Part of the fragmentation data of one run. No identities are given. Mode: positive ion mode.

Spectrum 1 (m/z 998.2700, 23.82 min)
149.045 3
184.072 4
223.064 7
237.079 100
238.079 23
239.076 17
299.063 3
311.097 4
355.072 2
556.096 2

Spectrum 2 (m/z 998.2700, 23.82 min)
237.059 100
238.083 28
239.036 17
281.131 7
311.112 16
354.994 7
429.054 7
503.179 9
938.550 7
965.293 9

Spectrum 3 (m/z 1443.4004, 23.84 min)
325.133 24
340.904 22
357.129 28
429.010 26
431.046 27
503.105 28
823.737 47
1356.183 42
1408.197 22
1409.370 100

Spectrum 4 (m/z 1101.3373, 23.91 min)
149.045 3
163.060 6
207.069 3
223.064 6
224.063 3
225.044 3
237.079 100
238.079 36
239.076 24
311.099 4

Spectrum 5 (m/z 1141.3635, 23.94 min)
375.109 26
663.603 24
812.888 34
900.910 100
902.017 31
997.788 25
1011.889 30
1082.884 32
1084.203 30
1123.819 34

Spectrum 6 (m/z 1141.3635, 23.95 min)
751.811 36
900.841 100
901.837 64
902.922 59
1053.046 63
1055.570 45
1081.875 44
1096.987 43
1122.915 66
1123.892 50

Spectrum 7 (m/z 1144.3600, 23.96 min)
696.834 53
820.840 55
823.793 93
873.741 68
951.952 61
976.918 56
1046.806 57
1056.563 100
1100.792 49
1126.898 82

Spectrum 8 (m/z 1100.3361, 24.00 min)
163.061 4
207.070 3
223.064 6
225.043 2
237.079 100
238.080 22
239.076 13
311.098 6
312.097 2

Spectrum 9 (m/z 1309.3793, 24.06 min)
355.137 65
429.196 47
884.409 27
1146.459 27
1222.090 51
1259.651 36
1260.759 64
1261.488 100
1275.510 37
1293.055 32

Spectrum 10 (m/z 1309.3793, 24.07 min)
281.055 25
429.061 32
430.110 28
503.150 28
504.170 21
900.693 24
1220.973 35
1259.267 42
1260.401 100
1274.411 26

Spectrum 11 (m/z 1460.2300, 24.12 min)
1189.172 39
1235.003 51
1323.153 100
1337.178 54
1394.104 25
1402.014 39
1411.192 53
1425.314 28
1427.222 43
1442.030 28

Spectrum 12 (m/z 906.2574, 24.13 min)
149.045 44
221.084 67
225.043 38
281.051 47
285.009 27
299.061 40
341.018 74
355.070 100
359.028 67
429.088 32

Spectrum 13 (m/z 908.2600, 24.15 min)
149.045 67
221.084 88
225.043 50
281.051 52
299.061 42
341.017 72
355.070 100
356.070 48
357.067 51
359.028 64

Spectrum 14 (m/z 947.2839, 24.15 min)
815.694 50
849.690 47
864.924 48
886.805 63
887.724 72
888.886 49
911.916 45
928.933 100
929.887 46
930.917 40

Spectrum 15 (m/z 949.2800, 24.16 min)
620.791 20
705.168 33
830.609 16
838.027 22
863.989 100
865.051 51
891.182 19
931.015 32
931.968 25
933.169 16

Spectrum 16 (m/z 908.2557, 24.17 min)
149.045 91
221.084 100
225.043 57
281.050 48
341.017 58
343.015 72
355.070 82
356.070 59
357.068 100
361.027 74

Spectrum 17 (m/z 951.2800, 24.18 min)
493.095 53
602.613 38
862.845 76
866.774 66
891.740 71
892.810 85
893.810 65
906.116 41
915.792 93
933.929 100

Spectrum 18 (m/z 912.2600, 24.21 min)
149.045 80
223.082 66
227.041 68
343.016 91
356.069 72
357.068 100
358.070 61
359.059 69
360.029 58
361.024 67

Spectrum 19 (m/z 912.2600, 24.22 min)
356.145 29
357.123 59
358.093 40
359.086 34
429.184 26
430.163 45
431.146 99
432.115 95
433.098 100
434.096 32

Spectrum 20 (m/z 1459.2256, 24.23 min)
1234.153 12
1248.221 17
1321.413 10
1322.224 38
1335.307 20
1336.275 100
1352.066 36
1409.567 16
1410.292 46
1426.219 13

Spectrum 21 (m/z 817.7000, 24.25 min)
184.064 100
185.042 26
186.058 10
799.730 28

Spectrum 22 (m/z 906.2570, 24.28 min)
149.045 46
184.073 65
221.084 74
225.043 40
281.051 46
299.061 41
341.018 71
355.070 100
359.028 66
429.089 33

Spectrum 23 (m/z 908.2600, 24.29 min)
149.045 72
221.084 90
225.043 60
281.050 51
299.061 47
341.018 81
355.069 100
356.071 49
357.067 53
359.028 67

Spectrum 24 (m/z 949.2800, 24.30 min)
656.977 28
661.488 26
816.787 66
817.757 100
837.765 58
838.890 40
890.753 29
914.678 31
919.035 46
931.784 38

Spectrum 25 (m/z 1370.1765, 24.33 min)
1174.769 3
1248.226 2
1249.156 12
1335.530 2
1337.029 100
1352.345 4
1353.209 14

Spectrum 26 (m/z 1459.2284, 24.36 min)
1248.955 48
1262.796 31
1323.106 100
1336.610 30
1337.395 54
1353.224 22
1410.456 37
1411.315 50
1425.280 72
1427.310 51

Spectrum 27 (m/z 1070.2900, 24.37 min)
237.075 100
238.070 31
280.989 10
311.122 20
355.097 23
371.162 15
445.212 13
608.195 11
682.302 11
1038.357 14

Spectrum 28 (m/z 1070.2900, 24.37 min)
237.063 100
311.063 24
355.096 22
371.121 14
385.152 10
429.136 15
445.191 11
503.228 11
681.240 12
1037.194 9

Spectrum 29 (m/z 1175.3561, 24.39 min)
103.875 4
135.973 4
223.063 7
226.191 5
237.079 100
238.079 25
239.076 10
639.357 4
699.512 6
716.610 5

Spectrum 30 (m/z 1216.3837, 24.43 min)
502.252 50
835.436 45
838.082 87
852.832 50
909.596 48
985.944 44
1129.197 100
1154.958 68
1163.557 61
1173.043 61

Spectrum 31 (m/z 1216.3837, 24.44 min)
626.548 50
809.638 47
834.868 43
837.645 74
876.820 42
944.872 35
1128.460 53
1176.973 54
1197.436 52
1198.401 100

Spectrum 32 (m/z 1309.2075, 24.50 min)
1101.140 4
1115.252 4
1188.359 4
1189.137 21
1276.531 24
1277.210 100
1292.561 9
1293.211 19

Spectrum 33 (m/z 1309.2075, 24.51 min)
1100.116 3
1114.216 3
1187.298 5
1188.215 22
1276.185 100
1292.183 21

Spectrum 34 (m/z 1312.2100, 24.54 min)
1103.150 5
1116.840 4
1189.174 3
1190.239 6
1191.124 27
1278.147 15
1279.189 100
1294.637 14
1295.291 27

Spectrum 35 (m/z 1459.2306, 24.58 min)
1249.235 43
1322.366 39
1323.172 30
1337.119 100
1353.432 50
1372.139 22
1411.282 25
1424.869 35
1425.475 51
1445.078 26

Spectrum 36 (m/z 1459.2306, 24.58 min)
1234.207 12
1248.248 13
1322.110 25
1336.006 100
1352.214 37
1409.463 12
1410.183 25
1423.629 12
1424.298 23
1441.996 15

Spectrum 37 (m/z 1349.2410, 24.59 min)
839.498 67
1101.890 53
1173.969 51
1188.447 56
1265.720 47
1290.219 100
1291.396 90
1294.607 67
1304.830 57
1314.682 80

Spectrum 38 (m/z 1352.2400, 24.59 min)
371.161 100
994.921 35
1035.997 57
1100.285 72
1166.958 57
1190.273 50
1264.241 54
1280.442 36
1315.648 62
1333.881 61

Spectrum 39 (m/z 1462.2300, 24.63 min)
837.749 16
1235.302 22
1251.218 23
1323.906 27
1325.102 45
1339.153 25
1413.261 22
1425.540 16
1427.200 59
1462.230 100

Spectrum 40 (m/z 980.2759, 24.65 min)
149.045 82
221.084 99
225.043 59
239.095 36
281.051 98
299.061 85
341.018 89
355.070 100
359.028 86
415.036 52

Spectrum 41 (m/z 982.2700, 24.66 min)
149.045 95
221.084 100
225.043 60
239.094 35
281.051 98
282.050 34
299.061 74
341.018 72
355.069 74
359.028 64

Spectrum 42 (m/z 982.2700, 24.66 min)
281.043 71
283.035 30
341.002 31
355.135 56
429.079 100
430.071 62
431.035 73
503.076 73
504.110 58
505.075 76

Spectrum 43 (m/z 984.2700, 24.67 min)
149.045 100
221.084 84
225.043 63
281.051 70
299.061 56
341.018 47
343.015 58
355.070 46
357.067 63
361.026 50

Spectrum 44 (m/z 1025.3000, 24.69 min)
283.166 100
402.183 53
537.086 54
563.598 48
732.903 62
836.868 63
850.091 66
962.952 65
967.270 50
1007.113 91

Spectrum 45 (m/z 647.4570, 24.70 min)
147.117 2
189.164 1
291.115 2
347.177 8
385.230 3
403.240 2
441.292 18
442.296 4
591.397 5
647.459 100

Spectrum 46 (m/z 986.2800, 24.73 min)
281.037 43
283.051 74
357.062 56
430.188 43
431.086 100
432.093 78
433.044 74
505.118 69
506.121 67
507.106 74

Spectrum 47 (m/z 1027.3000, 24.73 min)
281.132 60
355.134 100
356.155 45
429.105 45
503.022 44
938.905 74
953.020 47
966.552 43
1008.566 46
1009.173 59

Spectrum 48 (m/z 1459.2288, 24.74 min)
1235.206 32
1249.120 35
1323.319 81
1337.312 100
1372.042 42
1411.474 56
1423.791 27
1425.301 84
1427.381 28
1442.427 33

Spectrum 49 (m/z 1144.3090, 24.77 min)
237.087 100
238.089 29
311.179 35
355.078 42
356.064 17
371.184 16
429.157 24
682.339 19
830.346 18
1112.430 18

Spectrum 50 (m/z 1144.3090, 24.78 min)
237.031 100
311.117 35
355.140 40
371.099 24
429.158 34
445.172 16
459.051 18
503.199 18
607.294 18
681.301 15

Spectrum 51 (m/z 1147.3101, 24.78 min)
119.048 5
149.045 6
223.063 5
237.079 100
238.079 29
239.076 16
311.096 7
362.243 5
501.103 5
853.062 6

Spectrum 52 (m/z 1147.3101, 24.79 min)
237.041 100
238.000 53
239.066 25
311.153 35
355.101 25
356.121 20
371.189 17
429.054 22
430.186 18
608.269 19

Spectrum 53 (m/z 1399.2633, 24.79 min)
1175.124 8
1189.151 13
1263.237 9
1275.304 7
1277.044 100
1292.482 9
1293.239 30
1351.275 14
1365.345 14
1367.176 7

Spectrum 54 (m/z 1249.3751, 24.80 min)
163.060 6
223.063 13
237.079 100
238.080 17
239.075 11
311.096 6
656.574 4
901.334 4
1058.105 4
1129.499 4

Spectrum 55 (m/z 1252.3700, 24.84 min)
115.938 5
223.064 13
237.079 100
238.079 33
239.076 24
241.073 4
242.018 5
244.233 5
773.167 6
864.808 5

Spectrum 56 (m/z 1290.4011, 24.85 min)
278.028 49
868.057 100
880.555 47
928.919 45
1189.076 65
1204.589 71
1239.945 52
1249.219 74
1258.015 49
1273.581 95

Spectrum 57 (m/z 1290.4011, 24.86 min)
737.372 19
903.195 19
929.944 24
988.718 22
1128.765 27
1205.736 59
1229.888 50
1232.946 45
1247.102 21
1272.590 100

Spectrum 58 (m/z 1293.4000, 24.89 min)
341.076 34
355.061 38
356.198 51
359.129 38
371.188 100
372.112 34
430.074 36
445.124 74
519.381 29
1137.418 38

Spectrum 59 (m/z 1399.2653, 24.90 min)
1174.145 6
1187.993 21
1261.113 5
1262.208 21
1276.044 100
1292.059 43
1311.156 13
1350.132 29
1364.151 25
1366.100 10

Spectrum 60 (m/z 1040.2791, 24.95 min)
149.045 90
221.084 89
225.043 60
281.051 100
285.010 43
299.062 71
341.017 54
355.070 96
356.071 50
359.028 60

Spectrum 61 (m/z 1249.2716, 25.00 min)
1055.077 6
1128.251 5
1129.136 22
1143.237 7
1162.017 6
1199.914 6
1201.226 75
1217.079 100
1232.332 10
1233.202 29

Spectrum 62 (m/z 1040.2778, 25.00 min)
149.045 63
184.073 54
221.084 72
225.043 45
281.051 73
285.009 48
299.061 74
341.017 66
355.070 100
359.028 60

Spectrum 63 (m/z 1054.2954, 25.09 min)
149.045 55
221.084 77
225.043 48
281.051 70
285.009 34
299.061 59
341.018 52
355.070 100
359.028 47
415.036 33

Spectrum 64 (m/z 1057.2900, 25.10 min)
149.045 100
221.084 98
225.043 63
281.051 90
299.061 73
341.018 43
355.070 86
356.070 63
357.067 46
359.028 49

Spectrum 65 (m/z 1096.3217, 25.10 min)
299.274 49
359.420 59
490.655 81
814.509 54
815.758 83
939.020 68
941.449 75
1056.099 100
1074.778 85
1078.945 75

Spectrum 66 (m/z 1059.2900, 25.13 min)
149.045 100
221.084 92
225.043 65
281.051 84
283.048 57
299.062 61
301.059 55
355.070 59
356.070 61
357.068 80

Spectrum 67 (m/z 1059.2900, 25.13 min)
283.068 36
355.089 69
356.080 78
357.066 100
358.084 56
431.087 47
432.076 38
505.136 42
506.095 44
1042.219 39

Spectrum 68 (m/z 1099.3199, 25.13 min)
286.107 48
523.632 46
531.231 87
720.474 41
916.935 57
971.034 56
1039.721 100
1040.970 47
1059.871 58
1068.199 41

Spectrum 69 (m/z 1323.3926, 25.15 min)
149.045 4
163.060 5
207.068 4
221.084 3
223.063 14
225.044 4
237.079 100
238.080 18
239.076 9
311.098 5

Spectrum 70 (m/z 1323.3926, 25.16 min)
207.068 6
221.080 3
223.063 13
225.043 4
237.079 100
238.080 18
274.274 3
293.140 2
311.100 4
737.400 3

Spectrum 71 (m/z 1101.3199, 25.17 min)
281.067 42
341.093 70
910.943 44
1016.531 66
1041.625 54
1065.505 55
1074.432 45
1075.810 52
1082.833 88
1084.072 100

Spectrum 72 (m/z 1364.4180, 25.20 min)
728.865 56
1108.416 51
1193.231 48
1203.278 59
1304.027 64
1306.047 95
1306.977 64
1320.999 54
1347.432 100
1348.187 54

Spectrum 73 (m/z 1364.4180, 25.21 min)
724.869 60
1040.183 63
1051.441 74
1188.257 52
1248.582 72
1304.003 85
1305.516 92
1320.312 100
1325.906 77
1346.069 85

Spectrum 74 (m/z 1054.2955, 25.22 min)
149.045 61
221.084 78
225.043 47
281.051 72
285.009 36
299.061 65
341.018 50
355.070 100
359.028 53
415.037 33

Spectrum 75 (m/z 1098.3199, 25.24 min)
508.491 43
788.590 56
806.938 40
817.724 40
980.539 42
1037.979 66
1039.802 43
1080.164 100
1081.162 42
1082.076 54

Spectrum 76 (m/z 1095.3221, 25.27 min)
1036.059 100
1036.953 35
1037.961 49
1052.620 24
1061.087 59
1076.076 65
1076.897 45
1078.125 63
1079.364 26
1083.559 26

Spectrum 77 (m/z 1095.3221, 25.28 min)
963.527 21
1034.443 30
1035.374 53
1036.035 19
1048.783 35
1059.984 36
1074.989 61
1077.073 71
1078.037 100
1078.863 20

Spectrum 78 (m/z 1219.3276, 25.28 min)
281.141 40
311.101 52
341.108 31
355.124 58
429.156 100
431.225 34
459.145 33
503.042 26
505.053 29
1187.483 57

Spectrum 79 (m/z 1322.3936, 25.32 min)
672.701 72
673.688 70
1051.574 4
1052.427 6
1260.357 2
1272.448 6
1273.780 40
1274.439 100
1305.078 2

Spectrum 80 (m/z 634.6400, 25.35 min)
252.269 10
253.272 12
264.268 75
265.272 100
266.275 28
282.279 18
283.282 24
284.285 7
368.388 7
616.637 14

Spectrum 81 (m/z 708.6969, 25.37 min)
411.471 11
632.689 39
648.528 9
650.644 100
651.562 8
663.338 52
673.595 9
690.130 15
690.808 39
691.559 24

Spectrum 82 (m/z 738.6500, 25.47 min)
439.445 49
440.423 100
441.399 79
464.417 15
465.409 16
519.483 17
520.501 65
521.476 82
577.556 21
721.677 23

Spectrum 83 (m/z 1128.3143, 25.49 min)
149.045 88
221.084 100
225.043 74
281.051 76
285.010 46
299.062 69
341.018 71
355.070 92
356.071 39
359.028 65

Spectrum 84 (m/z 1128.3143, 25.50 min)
149.045 60
221.084 91
225.043 66
239.095 30
281.051 73
285.009 43
299.061 63
341.018 74
355.070 100
359.028 63

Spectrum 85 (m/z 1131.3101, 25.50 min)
149.045 89
221.084 100
225.043 75
281.051 77
285.009 44
299.061 60
341.018 52
355.070 77
356.070 52
359.028 53

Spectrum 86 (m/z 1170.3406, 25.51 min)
413.259 44
484.490 13
910.006 100
989.717 33
1111.528 20
1116.825 43
1141.854 34

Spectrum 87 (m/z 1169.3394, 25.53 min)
730.194 77
773.176 43
878.820 31
1085.611 53
1128.559 77
1130.576 23
1133.618 100

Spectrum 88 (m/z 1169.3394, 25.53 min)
858.759 43
886.764 43
910.871 53
994.737 31
999.789 39
1109.913 64
1133.495 36
1136.689 100
1152.350 50
1163.739 31

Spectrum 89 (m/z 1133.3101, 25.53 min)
149.045 100
221.084 98
223.080 55
225.042 67
281.050 73
299.061 53
343.015 57
355.070 55
357.067 67
359.030 46

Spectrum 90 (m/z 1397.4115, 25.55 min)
163.060 6
207.069 5
223.064 19
225.043 7
237.079 100
238.080 17
239.076 8
299.061 3
311.097 7
889.290 3

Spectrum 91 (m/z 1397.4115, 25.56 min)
207.070 6
223.063 14
237.079 100
238.079 14
408.013 4
431.421 4
656.577 4
669.894 4
689.408 4
1124.867 4

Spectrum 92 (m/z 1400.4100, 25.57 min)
125.833 6
163.060 7
223.064 18
237.079 100
238.079 32
239.076 27
347.899 7
473.959 6
582.769 6
860.183 6

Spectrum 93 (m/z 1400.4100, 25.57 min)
1055.397 2
1127.607 3
1128.483 2
1129.436 6
1337.415 3
1349.694 9
1350.647 28
1351.362 100

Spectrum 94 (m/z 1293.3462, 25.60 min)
311.051 67
340.996 31
355.072 100
356.154 36
429.022 53
430.155 41
431.050 38
503.265 44
505.118 39
1261.280 87

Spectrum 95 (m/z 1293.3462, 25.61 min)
149.044 5
207.069 4
223.063 14
225.043 4
237.079 100
238.080 21
281.050 5
299.061 4
341.014 4
355.063 4

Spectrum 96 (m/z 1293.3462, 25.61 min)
311.139 47
355.128 100
356.128 36
371.135 47
429.088 100
430.159 47
459.165 41
503.080 53
504.166 49
1260.328 99

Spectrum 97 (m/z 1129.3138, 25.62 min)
149.045 79
221.084 100
225.043 69
281.051 68
285.009 37
299.061 63
341.018 54
355.070 77
356.071 31
359.028 52

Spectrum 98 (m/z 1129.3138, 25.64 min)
149.045 81
221.084 100
225.042 67
281.051 80
285.010 44
299.061 65
341.017 68
355.070 91
356.070 32
359.028 60

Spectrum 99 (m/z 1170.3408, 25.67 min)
330.319 47
753.653 100
955.681 38
1040.554 26
1110.048 40
1125.964 45
1134.564 34
1141.285 27
1152.173 55
1156.367 36

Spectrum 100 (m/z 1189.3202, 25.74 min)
281.071 59
282.144 19
341.103 36
355.066 69
356.073 37
429.142 100
430.186 76
503.135 62
504.167 59
1171.090 16

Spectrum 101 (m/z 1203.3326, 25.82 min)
149.045 100
221.084 99
225.042 85
281.050 89
285.009 47
299.061 77
341.018 76
355.069 75
356.070 38
359.028 64

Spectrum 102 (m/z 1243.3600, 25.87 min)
590.277 33
691.142 26
717.734 42
888.770 26
952.928 26
960.534 48
1027.033 28
1225.170 73
1226.200 100
1233.718 28

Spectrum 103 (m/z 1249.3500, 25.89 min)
415.200 60
689.406 70
971.885 59
1177.067 79
1192.635 62
1210.499 100
1213.985 70
1231.179 68
1231.786 98
1237.546 60

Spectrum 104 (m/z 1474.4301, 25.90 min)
759.533 4
1282.541 6
1350.394 3
1352.664 5
1386.049 3
1423.566 9
1424.529 24
1425.345 100
1428.493 7
1456.070 7

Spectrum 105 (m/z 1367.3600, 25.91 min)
149.044 6
163.061 4
207.069 5
223.064 14
225.043 5
237.079 100
238.081 16
299.061 5
311.097 6
359.030 5

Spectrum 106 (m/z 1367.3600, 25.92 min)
311.155 33
340.981 48
355.202 98
356.228 37
371.105 33
429.171 96
430.270 35
503.149 47
504.143 39
1334.389 100

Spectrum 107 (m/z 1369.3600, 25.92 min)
149.045 7
221.082 7
223.064 16
225.043 7
237.079 100
238.079 31
239.076 11
311.094 6
992.119 6
1012.856 6

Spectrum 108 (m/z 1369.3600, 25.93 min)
355.114 58
356.128 41
357.235 30
429.162 58
430.178 34
431.116 29
504.159 47
505.270 26
979.429 29
1336.259 100

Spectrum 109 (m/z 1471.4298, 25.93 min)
923.934 5
1131.056 6
1373.195 5
1413.422 6
1415.137 10
1422.337 8
1423.845 70
1424.515 100
1440.249 5
1455.282 14

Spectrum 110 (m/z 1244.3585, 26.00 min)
891.540 36
998.751 41
1005.267 38
1075.963 64
1132.981 42
1188.856 65
1193.158 43
1209.394 100
1228.245 64
1237.387 65

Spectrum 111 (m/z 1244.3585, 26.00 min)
513.401 27
928.466 18
1001.759 20
1124.151 19
1128.077 20
1149.240 22
1184.328 30
1198.691 20
1207.271 29
1226.085 100

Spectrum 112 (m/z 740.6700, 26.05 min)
439.411 30
440.408 70
441.380 53
466.422 17
467.433 17
522.504 55
523.466 67
551.503 14
722.756 100
723.666 25

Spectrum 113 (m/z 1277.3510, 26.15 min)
149.045 81
221.084 100
225.043 72
239.094 39
281.051 73
285.009 46
299.061 78
341.017 70
355.069 69
359.028 55

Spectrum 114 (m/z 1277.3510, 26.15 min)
281.053 47
325.016 16
341.048 29
355.070 100
356.093 42
429.082 88
430.095 46
503.083 52
504.080 38
1260.315 17

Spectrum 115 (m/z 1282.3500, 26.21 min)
355.033 81
356.091 62
357.041 100
358.050 57
429.100 66
430.104 54
431.117 99
432.113 65
505.128 62
506.124 49

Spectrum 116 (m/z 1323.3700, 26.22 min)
429.115 45
713.587 36
927.778 39
1235.117 56
1262.287 34
1263.239 62
1287.044 48
1305.137 100
1306.004 39
1308.580 42

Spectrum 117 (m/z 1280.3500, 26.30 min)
281.080 39
355.064 87
356.075 64
357.093 100
429.092 78
430.135 60
431.157 57
504.274 36
505.189 50
1263.290 38

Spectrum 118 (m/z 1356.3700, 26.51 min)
149.045 100
221.083 68
225.045 69
361.027 46
417.026 47
656.672 47
740.354 43
1094.221 45
1162.022 44
1286.693 44

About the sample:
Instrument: LTQ Velos ETD
Study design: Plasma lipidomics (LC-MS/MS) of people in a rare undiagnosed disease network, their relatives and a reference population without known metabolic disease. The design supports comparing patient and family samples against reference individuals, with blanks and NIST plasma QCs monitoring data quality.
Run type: pooled QC
Method: LC-MS/MS lipidomics positive mode
Project: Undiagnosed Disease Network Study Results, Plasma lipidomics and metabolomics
